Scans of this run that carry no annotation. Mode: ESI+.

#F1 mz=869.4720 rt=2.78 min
226.112 [7],
229.150 [7],
257.123 [9],
302.125 [8],
313.198 [11],
325.184 [7],
358.204 [14],
381.182 [7],
447.293 [9],
480.218 [8],
568.335 [14],
569.342 [7],
581.286 [7],
626.308 [11],
626.319 [10],
639.378 [9],
852.437 [7],
869.470 [100]

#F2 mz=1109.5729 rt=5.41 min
135.000 [10],
169.054 [10],
183.006 [14],
242.152 [12],
243.155 [11],
314.130 [12],
331.150 [11],
360.217 [10],
398.688 [10],
403.177 [100],
404.188 [11],
439.228 [12],
443.269 [11],
499.132 [10],
516.249 [13],
551.369 [11],
773.245 [11],
945.460 [10]

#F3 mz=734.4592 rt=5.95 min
86.097 [4],
129.104 [5],
136.088 [5],
140.076 [6],
145.098 [5],
184.076 [12],
195.069 [6],
226.118 [5],
249.165 [6],
283.919 [5],
305.824 [6],
315.173 [5],
384.273 [5],
437.192 [100],
438.190 [42],
439.192 [6],
548.320 [5],
593.231 [5]

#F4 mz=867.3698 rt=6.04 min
136.076 [3],
437.192 [5],
453.105 [2],
453.167 [100],
454.169 [36],
455.164 [16]

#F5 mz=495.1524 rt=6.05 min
87.011 [12],
89.042 [11],
111.082 [23],
151.183 [17],
184.075 [12],
185.009 [11],
185.075 [11],
293.172 [14],
303.119 [13],
311.251 [16],
312.263 [13],
327.201 [14],
344.264 [18],
373.125 [12],
437.191 [100],
438.193 [62],
438.320 [13],
458.364 [12]

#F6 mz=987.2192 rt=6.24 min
148.078 [6],
212.097 [5],
217.175 [5],
258.838 [5],
277.151 [5],
322.264 [5],
341.141 [11],
342.148 [5],
358.171 [100],
359.173 [21],
362.276 [5],
386.219 [5],
428.208 [6],
471.254 [13],
472.254 [5],
715.042 [6],
906.979 [5],
921.995 [9]

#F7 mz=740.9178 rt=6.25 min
147.077 [25],
158.097 [15],
213.112 [15],
229.141 [14],
249.034 [17],
249.075 [16],
264.093 [16],
297.120 [17],
323.232 [14],
332.153 [20],
348.185 [15],
358.172 [29],
359.177 [22],
428.256 [17],
437.191 [100],
438.198 [32],
454.288 [14],
474.251 [14]

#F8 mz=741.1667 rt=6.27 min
81.071 [16],
137.076 [15],
143.114 [25],
200.141 [18],
201.086 [16],
212.100 [44],
244.089 [15],
261.120 [22],
341.146 [29],
342.154 [19],
360.178 [17],
407.216 [17],
437.189 [100],
438.194 [36],
439.195 [19],
535.746 [15],
558.943 [16],
560.300 [19]

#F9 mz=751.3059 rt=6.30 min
97.933 [6],
120.085 [6],
155.082 [6],
184.072 [6],
219.053 [7],
239.139 [6],
242.161 [6],
337.104 [27],
338.109 [13],
339.175 [8],
339.243 [6],
339.298 [7],
377.148 [6],
437.193 [100],
438.194 [41],
439.201 [8],
474.866 [6],
604.225 [7]

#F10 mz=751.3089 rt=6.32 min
84.081 [7],
86.103 [6],
135.003 [7],
136.080 [10],
173.061 [8],
199.220 [7],
334.109 [7],
337.105 [38],
337.270 [7],
338.105 [23],
370.163 [7],
416.207 [7],
437.193 [100],
438.197 [34],
439.191 [9],
447.008 [7],
588.805 [6],
672.432 [7]

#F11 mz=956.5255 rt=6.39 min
184.100 [4],
197.819 [4],
215.132 [4],
269.174 [5],
324.983 [4],
337.272 [5],
383.223 [5],
437.185 [4],
438.203 [6],
483.249 [21],
484.244 [5],
502.225 [4],
542.320 [100],
542.396 [5],
543.324 [39],
544.327 [4],
927.371 [4],
953.309 [4]

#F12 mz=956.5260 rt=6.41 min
68.053 [3],
104.109 [4],
171.115 [3],
210.264 [3],
260.892 [3],
397.677 [3],
437.193 [4],
445.874 [3],
478.283 [3],
483.247 [21],
484.250 [4],
520.331 [4],
542.321 [100],
542.419 [3],
543.323 [40],
543.899 [3],
544.332 [10],
545.318 [3]

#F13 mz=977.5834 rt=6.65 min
124.020 [15],
243.134 [12],
288.139 [12],
313.273 [38],
339.290 [30],
346.122 [12],
436.278 [35],
437.288 [16],
454.291 [100],
455.294 [35],
476.247 [13],
487.744 [13],
497.358 [13],
499.256 [17],
518.322 [18],
568.259 [18],
568.336 [23],
668.216 [13]

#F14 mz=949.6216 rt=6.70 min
104.112 [17],
105.108 [9],
110.057 [9],
260.016 [7],
260.141 [7],
277.154 [8],
315.198 [9],
397.296 [9],
438.245 [9],
459.256 [7],
472.248 [11],
476.283 [10],
496.338 [100],
497.337 [57],
518.315 [23],
519.323 [25],
524.278 [7],
786.592 [8]

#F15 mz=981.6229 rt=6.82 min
104.117 [8],
146.983 [9],
184.072 [27],
441.230 [14],
459.236 [9],
480.307 [9],
485.260 [16],
486.274 [9],
496.337 [18],
497.333 [11],
502.291 [33],
503.293 [21],
518.338 [10],
519.333 [11],
522.354 [20],
544.336 [100],
545.336 [36],
546.332 [11]

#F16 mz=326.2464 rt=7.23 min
84.079 [8],
118.116 [9],
130.064 [9],
159.066 [22],
160.073 [9],
172.076 [65],
173.079 [51],
174.085 [9],
175.820 [8],
177.048 [10],
184.079 [11],
186.082 [9],
200.105 [9],
200.130 [11],
242.149 [9],
284.206 [10],
310.242 [11],
326.245 [100]

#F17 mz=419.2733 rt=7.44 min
86.031 [11],
129.069 [14],
129.089 [15],
130.076 [12],
133.095 [14],
146.034 [12],
175.027 [13],
199.149 [20],
208.145 [17],
237.222 [13],
243.130 [11],
256.133 [18],
283.260 [16],
293.110 [18],
293.134 [10],
298.269 [13],
382.393 [11],
419.270 [100]

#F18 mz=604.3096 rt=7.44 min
104.107 [68],
132.097 [15],
133.086 [15],
184.072 [19],
229.111 [15],
262.741 [18],
286.044 [16],
320.105 [15],
341.304 [27],
342.318 [15],
363.198 [17],
380.127 [18],
475.828 [15],
487.279 [100],
487.371 [15],
488.280 [19],
546.355 [61],
548.418 [16]

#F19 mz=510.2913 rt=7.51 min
90.977 [12],
95.090 [12],
97.951 [11],
124.939 [17],
124.960 [11],
167.979 [56],
185.986 [16],
196.962 [12],
273.131 [12],
298.302 [12],
364.182 [12],
367.317 [24],
449.238 [100],
450.243 [24],
451.251 [15],
468.259 [13],
507.326 [12],
510.296 [29]

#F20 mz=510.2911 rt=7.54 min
81.073 [11],
124.934 [15],
132.042 [11],
137.057 [11],
167.977 [76],
196.952 [17],
198.054 [16],
226.017 [14],
242.277 [14],
293.328 [11],
330.741 [10],
341.303 [11],
367.326 [26],
449.237 [100],
450.241 [22],
451.254 [13],
467.254 [15],
507.321 [10]

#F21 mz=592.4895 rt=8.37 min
109.102 [12],
140.945 [11],
183.065 [14],
184.077 [13],
209.104 [11],
241.098 [11],
263.128 [13],
298.308 [50],
306.151 [13],
321.207 [21],
321.255 [11],
363.185 [12],
364.258 [12],
379.282 [16],
418.273 [13],
557.295 [11],
590.420 [12],
592.491 [100]

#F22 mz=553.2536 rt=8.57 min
107.963 [9],
119.083 [23],
120.088 [17],
161.131 [11],
162.054 [9],
168.034 [10],
209.101 [9],
249.181 [9],
279.093 [9],
280.090 [9],
295.238 [8],
339.233 [8],
373.090 [9],
419.176 [12],
436.105 [8],
489.388 [11],
542.573 [10],
553.253 [100]

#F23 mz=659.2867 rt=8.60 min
125.080 [5],
178.120 [7],
184.072 [15],
229.190 [5],
258.183 [5],
259.162 [5],
308.183 [5],
332.838 [5],
391.158 [6],
500.813 [5],
560.374 [5],
583.243 [9],
633.600 [5],
637.305 [12],
638.306 [5],
639.313 [10],
653.296 [5],
659.285 [100]

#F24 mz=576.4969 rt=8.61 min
62.896 [15],
160.897 [14],
166.118 [13],
176.963 [14],
181.204 [14],
184.078 [16],
189.154 [18],
205.050 [13],
219.174 [47],
246.159 [15],
256.108 [15],
264.136 [14],
298.309 [100],
298.355 [14],
299.315 [14],
456.073 [13],
574.359 [17],
576.495 [78]

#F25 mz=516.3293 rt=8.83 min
159.116 [14],
173.089 [14],
176.139 [13],
184.071 [15],
202.122 [48],
209.081 [14],
219.176 [23],
220.134 [22],
248.126 [38],
256.111 [15],
266.135 [35],
267.141 [18],
343.170 [17],
344.180 [49],
404.201 [17],
405.224 [18],
456.314 [20],
516.326 [100]

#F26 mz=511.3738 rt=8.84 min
57.035 [14],
123.120 [14],
133.086 [21],
156.987 [16],
174.129 [15],
175.112 [38],
202.125 [31],
203.122 [23],
219.204 [15],
220.138 [23],
221.134 [16],
230.115 [25],
248.128 [100],
266.137 [60],
266.179 [14],
283.171 [15],
323.207 [15],
508.569 [20]

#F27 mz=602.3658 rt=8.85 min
135.123 [10],
147.081 [11],
175.025 [11],
179.133 [13],
183.119 [12],
198.093 [10],
228.133 [17],
246.147 [18],
256.139 [17],
257.008 [11],
275.148 [12],
292.152 [26],
293.154 [11],
322.211 [12],
542.344 [18],
543.351 [16],
543.407 [10],
602.362 [100]

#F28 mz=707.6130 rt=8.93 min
184.073 [37],
185.075 [5],
363.275 [4],
365.301 [100],
366.305 [20],
367.306 [6],
377.243 [6],
378.245 [4]

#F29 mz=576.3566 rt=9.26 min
147.013 [25],
161.091 [22],
205.078 [25],
225.906 [23],
226.770 [24],
233.085 [22],
242.880 [25],
251.091 [49],
252.097 [34],
255.128 [22],
269.103 [35],
352.108 [36],
403.206 [47],
463.232 [42],
464.233 [40],
516.330 [31],
574.416 [30],
576.360 [100]

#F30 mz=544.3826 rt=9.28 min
161.060 [13],
179.068 [26],
179.089 [18],
185.079 [36],
189.054 [13],
197.083 [26],
198.080 [15],
207.062 [27],
208.066 [11],
225.075 [100],
226.076 [21],
239.069 [10],
253.069 [12],
281.144 [17],
376.391 [53],
394.402 [18],
415.283 [10],
530.401 [13]

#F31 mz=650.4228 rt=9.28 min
154.089 [22],
167.986 [24],
179.956 [18],
184.073 [100],
185.077 [18],
194.076 [18],
271.226 [16],
303.171 [17],
314.274 [17],
335.174 [17],
396.265 [31],
471.152 [18],
527.405 [18],
532.310 [17],
568.414 [53],
590.408 [79],
592.366 [44],
650.423 [31]

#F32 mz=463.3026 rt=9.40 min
101.021 [10],
124.088 [10],
125.062 [12],
133.099 [12],
141.068 [13],
165.100 [12],
174.085 [12],
180.968 [9],
219.171 [11],
242.279 [9],
245.106 [11],
258.231 [12],
339.292 [9],
351.176 [31],
352.176 [17],
395.077 [10],
461.318 [9],
463.300 [100]

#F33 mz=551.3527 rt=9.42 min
167.070 [21],
179.061 [16],
183.064 [22],
198.051 [16],
243.081 [16],
266.142 [19],
313.327 [16],
376.393 [33],
377.193 [19],
377.395 [36],
394.403 [31],
431.674 [17],
437.204 [17],
439.223 [32],
489.312 [31],
491.327 [28],
549.335 [100],
551.352 [83]

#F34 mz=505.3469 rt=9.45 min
74.104 [14],
116.053 [12],
140.064 [14],
148.088 [13],
161.136 [12],
162.129 [12],
184.886 [13],
196.204 [13],
219.248 [15],
232.127 [14],
233.146 [11],
242.115 [14],
267.106 [13],
393.219 [37],
408.216 [13],
464.359 [12],
503.331 [35],
505.346 [100]

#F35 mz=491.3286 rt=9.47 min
82.064 [34],
116.051 [27],
118.051 [27],
120.081 [33],
160.033 [29],
162.054 [28],
206.050 [28],
221.124 [27],
240.267 [38],
242.284 [29],
270.315 [47],
275.142 [29],
286.239 [35],
298.254 [100],
342.311 [36],
354.037 [28],
389.348 [30],
401.293 [31]

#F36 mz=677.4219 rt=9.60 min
138.081 [9],
143.080 [9],
184.071 [15],
193.044 [11],
238.120 [11],
280.082 [22],
281.086 [9],
295.122 [11],
298.096 [12],
491.227 [11],
505.817 [14],
507.268 [10],
617.401 [28],
618.405 [16],
674.449 [10],
675.383 [10],
675.463 [15],
677.419 [100]

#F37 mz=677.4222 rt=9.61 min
129.053 [18],
144.123 [17],
155.011 [16],
184.071 [43],
233.077 [17],
297.089 [28],
429.327 [17],
435.287 [16],
477.317 [19],
563.365 [26],
566.308 [18],
617.413 [37],
618.488 [16],
619.396 [17],
640.433 [16],
674.461 [23],
675.464 [41],
677.422 [100]

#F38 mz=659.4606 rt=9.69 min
184.075 [42],
223.143 [35],
237.112 [16],
269.151 [16],
271.200 [13],
334.119 [11],
418.268 [19],
443.316 [16],
465.349 [12],
487.320 [14],
547.337 [29],
577.454 [16],
599.431 [44],
600.439 [12],
601.449 [11],
643.292 [76],
644.311 [18],
659.459 [100]

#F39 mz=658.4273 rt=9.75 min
184.073 [12],
201.128 [4],
228.138 [11],
246.147 [11],
247.136 [5],
256.130 [4],
265.145 [4],
274.146 [9],
292.154 [25],
294.164 [4],
310.166 [10],
311.167 [5],
426.266 [5],
486.284 [13],
546.305 [10],
598.405 [25],
599.422 [6],
658.427 [100]

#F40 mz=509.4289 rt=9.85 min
85.029 [72],
149.093 [54],
158.963 [56],
170.982 [55],
177.061 [69],
194.118 [59],
222.109 [100],
240.120 [58],
254.255 [75],
256.304 [71],
265.056 [65],
270.315 [81],
282.320 [97],
293.154 [72],
391.268 [57],
413.315 [62],
492.548 [59],
507.598 [74]

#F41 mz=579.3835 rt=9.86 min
104.104 [12],
119.079 [13],
134.023 [12],
135.003 [11],
176.065 [14],
223.055 [11],
252.872 [12],
314.217 [11],
343.280 [13],
387.193 [11],
452.373 [11],
465.232 [11],
467.256 [22],
523.328 [14],
524.322 [14],
535.336 [11],
577.364 [34],
579.379 [100]

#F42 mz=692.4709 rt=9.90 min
133.104 [15],
184.068 [22],
212.072 [15],
228.094 [14],
269.859 [14],
282.140 [14],
338.362 [14],
356.323 [18],
368.207 [15],
449.314 [16],
498.333 [22],
520.322 [19],
562.323 [15],
632.450 [30],
689.497 [21],
689.601 [14],
690.501 [16],
692.469 [100]

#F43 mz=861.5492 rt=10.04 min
219.172 [15],
415.173 [82],
416.174 [33],
471.237 [89],
472.239 [22],
527.298 [100],
528.301 [39],
563.228 [21],
564.230 [19],
581.237 [39],
582.243 [22],
583.258 [12],
619.288 [22],
637.303 [22],
675.353 [21],
731.410 [28],
858.526 [18],
861.546 [21]

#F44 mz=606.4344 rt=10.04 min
159.119 [10],
175.113 [13],
190.124 [9],
253.142 [10],
260.165 [9],
261.171 [9],
276.160 [29],
277.161 [14],
304.158 [9],
305.152 [10],
306.151 [9],
322.163 [100],
323.167 [12],
434.295 [10],
435.300 [17],
546.411 [10],
547.417 [12],
604.410 [12]

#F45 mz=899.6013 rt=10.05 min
164.992 [7],
170.157 [7],
184.070 [15],
219.171 [18],
220.179 [7],
275.158 [7],
339.116 [8],
502.317 [6],
503.311 [6],
542.216 [6],
595.058 [7],
625.513 [6],
679.460 [7],
705.806 [7],
792.871 [6],
833.599 [6],
897.569 [9],
899.602 [100]

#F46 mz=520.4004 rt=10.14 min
86.015 [16],
104.012 [15],
120.078 [34],
140.118 [14],
148.031 [14],
163.115 [18],
190.121 [13],
192.109 [33],
195.144 [14],
208.135 [14],
209.122 [16],
232.131 [21],
250.142 [100],
278.136 [24],
291.140 [15],
295.105 [13],
296.160 [17],
322.192 [20]

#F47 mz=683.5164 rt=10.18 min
187.078 [12],
205.085 [11],
223.091 [12],
233.083 [30],
234.149 [18],
244.135 [11],
251.091 [60],
262.140 [13],
269.100 [79],
270.105 [18],
290.138 [41],
306.131 [19],
308.149 [100],
309.154 [16],
325.165 [20],
326.159 [17],
364.210 [11],
574.335 [14]

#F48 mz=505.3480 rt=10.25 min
86.103 [58],
97.065 [62],
141.049 [60],
184.915 [86],
199.877 [56],
234.039 [70],
238.040 [64],
252.874 [60],
257.302 [54],
270.319 [74],
281.113 [57],
359.210 [58],
393.229 [79],
393.312 [65],
394.213 [100],
441.807 [56],
461.220 [55],
503.303 [60]

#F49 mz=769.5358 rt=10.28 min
94.877 [15],
118.917 [11],
164.010 [43],
176.060 [22],
184.073 [100],
295.117 [18],
305.279 [14],
314.136 [11],
379.224 [11],
389.198 [12],
421.251 [16],
463.289 [15],
605.404 [13],
631.507 [13],
656.419 [12],
709.521 [15],
729.479 [28],
730.487 [14]

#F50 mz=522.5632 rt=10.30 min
151.005 [8],
165.117 [12],
168.042 [8],
176.067 [11],
191.218 [8],
233.149 [8],
240.192 [11],
270.306 [7],
295.112 [8],
329.409 [8],
337.102 [7],
340.762 [8],
407.233 [19],
443.254 [9],
519.362 [21],
520.361 [21],
520.570 [23],
522.561 [100]

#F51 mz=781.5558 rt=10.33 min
146.984 [16],
184.072 [100],
282.149 [18],
300.155 [15],
318.173 [20],
328.150 [32],
346.162 [58],
347.167 [52],
364.176 [60],
365.171 [19],
374.232 [12],
420.237 [42],
421.230 [19],
438.245 [20],
666.471 [19],
705.538 [17],
721.467 [14],
722.499 [14]

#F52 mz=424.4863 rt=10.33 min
100.040 [16],
107.967 [13],
133.012 [13],
133.088 [17],
140.985 [12],
152.998 [16],
162.054 [12],
162.981 [12],
174.058 [12],
180.990 [12],
184.885 [12],
233.073 [12],
234.136 [14],
241.914 [12],
249.115 [12],
252.870 [20],
285.822 [12],
424.485 [100]

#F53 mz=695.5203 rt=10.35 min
158.961 [4],
201.127 [3],
226.954 [4],
228.137 [11],
246.147 [6],
256.131 [12],
257.136 [9],
274.142 [12],
292.157 [6],
302.139 [22],
303.140 [4],
320.149 [100],
321.151 [26],
338.155 [6],
376.214 [11],
394.220 [4],
506.352 [6],
640.459 [5]

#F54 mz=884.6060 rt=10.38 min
77.084 [9],
210.054 [8],
216.925 [9],
224.874 [11],
233.074 [7],
283.013 [9],
305.975 [7],
316.864 [9],
370.791 [7],
415.321 [7],
458.676 [7],
603.567 [8],
652.657 [8],
715.544 [7],
838.782 [8],
877.653 [8],
881.491 [8],
884.608 [100]

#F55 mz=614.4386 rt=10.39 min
165.094 [5],
175.074 [9],
204.139 [5],
205.110 [5],
218.921 [6],
239.088 [6],
250.136 [5],
254.287 [5],
264.261 [4],
299.055 [5],
358.065 [5],
372.170 [7],
390.187 [9],
423.105 [4],
429.249 [5],
502.314 [24],
503.311 [10],
614.437 [100]

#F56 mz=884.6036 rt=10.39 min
184.070 [7],
237.123 [7],
283.032 [5],
321.743 [6],
368.985 [6],
406.237 [5],
476.309 [6],
527.463 [6],
579.292 [7],
692.356 [5],
695.440 [5],
730.218 [6],
849.742 [5],
868.398 [8],
880.461 [7],
880.732 [6],
882.515 [6],
884.605 [100]

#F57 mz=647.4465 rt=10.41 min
148.095 [8],
164.074 [7],
165.051 [8],
165.092 [8],
180.073 [7],
184.070 [7],
199.214 [7],
260.850 [9],
267.207 [8],
297.096 [12],
453.160 [8],
504.315 [9],
516.464 [7],
517.284 [11],
535.324 [24],
536.322 [20],
577.848 [8],
647.446 [100]

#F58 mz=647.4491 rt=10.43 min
110.879 [6],
111.057 [8],
173.076 [6],
179.067 [6],
184.074 [7],
209.082 [7],
216.918 [9],
252.884 [7],
267.091 [6],
337.104 [6],
423.197 [13],
424.199 [6],
491.286 [6],
517.309 [11],
520.276 [6],
535.324 [35],
536.330 [8],
647.447 [100]

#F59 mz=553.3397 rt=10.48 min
150.978 [10],
162.958 [10],
163.116 [11],
181.008 [14],
198.020 [13],
282.275 [12],
405.453 [11],
421.182 [13],
441.215 [27],
496.998 [11],
497.278 [100],
497.337 [15],
498.283 [48],
498.369 [11],
498.950 [13],
499.285 [22],
550.632 [28],
551.626 [23]

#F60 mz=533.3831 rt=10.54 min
162.125 [28],
163.004 [27],
165.115 [32],
189.023 [27],
207.100 [27],
233.140 [26],
237.069 [34],
253.253 [32],
270.320 [48],
283.244 [27],
284.295 [100],
313.177 [25],
321.873 [33],
368.391 [29],
377.181 [26],
394.347 [26],
531.482 [25],
533.385 [43]

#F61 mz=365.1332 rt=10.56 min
67.981 [51],
83.059 [54],
90.975 [56],
93.071 [85],
111.121 [82],
159.116 [85],
196.763 [100],
202.108 [72],
222.091 [65],
240.148 [63],
247.161 [76],
306.175 [77],
307.188 [72],
317.135 [69]

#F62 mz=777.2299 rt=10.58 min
146.086 [20],
184.070 [29],
223.062 [53],
299.062 [29],
337.842 [18],
355.070 [100],
356.067 [22],
357.059 [28],
358.069 [18],
359.024 [39],
360.023 [22],
371.097 [63],
372.108 [31],
373.087 [29],
379.215 [24],
492.341 [19],
575.617 [21],
661.484 [19]

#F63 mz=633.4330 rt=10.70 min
122.125 [8],
147.009 [8],
151.084 [7],
154.971 [11],
169.049 [9],
236.125 [9],
237.106 [7],
260.087 [9],
289.160 [8],
298.132 [8],
317.076 [9],
351.052 [8],
353.070 [8],
409.187 [10],
521.311 [29],
521.398 [8],
522.309 [13],
633.436 [100]

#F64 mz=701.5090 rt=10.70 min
82.949 [14],
90.925 [11],
182.088 [12],
184.073 [100],
188.109 [12],
200.950 [20],
216.923 [13],
223.095 [18],
226.950 [15],
258.059 [11],
331.220 [12],
343.775 [12],
362.925 [12],
370.003 [11],
376.181 [20],
416.310 [11],
589.374 [11],
701.508 [88]

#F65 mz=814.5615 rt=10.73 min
119.013 [24],
184.072 [38],
213.084 [42],
237.124 [21],
259.088 [21],
283.116 [57],
323.112 [100],
325.125 [28],
338.161 [21],
341.127 [33],
361.168 [36],
362.159 [31],
379.174 [81],
380.174 [27],
397.188 [32],
436.234 [62],
440.205 [21],
814.550 [50]

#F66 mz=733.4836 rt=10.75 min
181.048 [6],
184.073 [15],
206.887 [6],
212.098 [6],
233.074 [6],
239.091 [7],
280.087 [9],
297.095 [13],
298.119 [6],
307.830 [6],
325.158 [7],
391.264 [7],
599.148 [6],
621.361 [8],
676.479 [8],
730.513 [11],
731.515 [10],
733.484 [100]

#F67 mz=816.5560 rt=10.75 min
216.922 [25],
239.108 [31],
277.104 [35],
281.101 [22],
283.115 [42],
305.107 [37],
315.000 [22],
323.109 [95],
324.176 [22],
381.179 [35],
411.758 [24],
439.195 [23],
453.247 [39],
515.750 [24],
712.439 [22],
759.495 [43],
814.536 [38],
816.562 [100]

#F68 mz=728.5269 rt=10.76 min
54.028 [13],
87.048 [12],
99.966 [12],
183.111 [12],
235.094 [23],
274.144 [12],
279.086 [100],
280.091 [27],
297.097 [48],
298.097 [17],
338.150 [12],
353.158 [46],
354.162 [13],
409.215 [14],
666.478 [25],
667.492 [15],
674.458 [16],
725.556 [15]

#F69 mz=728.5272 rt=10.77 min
184.069 [28],
205.085 [12],
207.102 [16],
235.092 [12],
274.808 [10],
279.084 [100],
280.090 [29],
297.095 [94],
298.098 [38],
336.144 [15],
353.157 [54],
355.168 [13],
410.246 [13],
539.361 [10],
542.498 [14],
666.476 [12],
667.478 [16],
673.451 [11]

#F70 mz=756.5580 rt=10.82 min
47.918 [12],
98.044 [13],
117.089 [11],
144.118 [11],
146.977 [12],
161.096 [12],
184.073 [100],
185.077 [21],
218.907 [11],
226.947 [20],
281.053 [13],
297.101 [30],
314.176 [12],
353.155 [25],
354.163 [17],
355.075 [11],
418.807 [11],
756.560 [16]

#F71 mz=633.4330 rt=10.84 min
86.094 [17],
97.068 [18],
133.929 [18],
158.958 [17],
223.064 [31],
241.072 [48],
254.814 [18],
293.152 [18],
321.837 [18],
343.230 [18],
391.281 [22],
464.933 [18],
521.312 [29],
522.315 [32],
523.312 [47],
524.329 [23],
579.381 [18],
633.437 [100]

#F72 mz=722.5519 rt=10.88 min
111.082 [6],
117.088 [11],
151.071 [6],
184.071 [9],
190.024 [6],
199.147 [6],
226.948 [7],
228.077 [6],
290.140 [11],
294.133 [20],
295.292 [6],
316.115 [7],
334.132 [7],
336.140 [7],
361.275 [10],
404.933 [6],
542.513 [6],
722.553 [100]

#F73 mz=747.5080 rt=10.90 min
102.899 [17],
120.965 [19],
149.110 [18],
164.011 [18],
184.073 [100],
203.180 [17],
274.714 [18],
281.223 [18],
419.226 [19],
521.374 [18],
522.377 [17],
575.347 [22],
605.492 [21],
638.432 [17],
687.474 [18],
688.482 [20],
744.527 [18],
747.515 [53]

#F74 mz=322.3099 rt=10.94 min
71.076 [10],
80.948 [9],
97.052 [13],
110.060 [37],
118.063 [12],
138.091 [12],
138.128 [9],
152.107 [10],
180.143 [9],
196.098 [10],
209.170 [8],
210.100 [11],
238.133 [11],
240.291 [14],
264.100 [12],
273.270 [9],
320.152 [11],
322.309 [100]

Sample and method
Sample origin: Homo sapiens
Instrument: maXis
Study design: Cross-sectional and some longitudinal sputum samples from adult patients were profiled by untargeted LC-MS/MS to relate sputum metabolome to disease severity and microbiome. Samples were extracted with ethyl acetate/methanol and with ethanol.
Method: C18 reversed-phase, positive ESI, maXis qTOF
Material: sputum
Data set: Cross Sectional CF Sputum Samples
MassIVE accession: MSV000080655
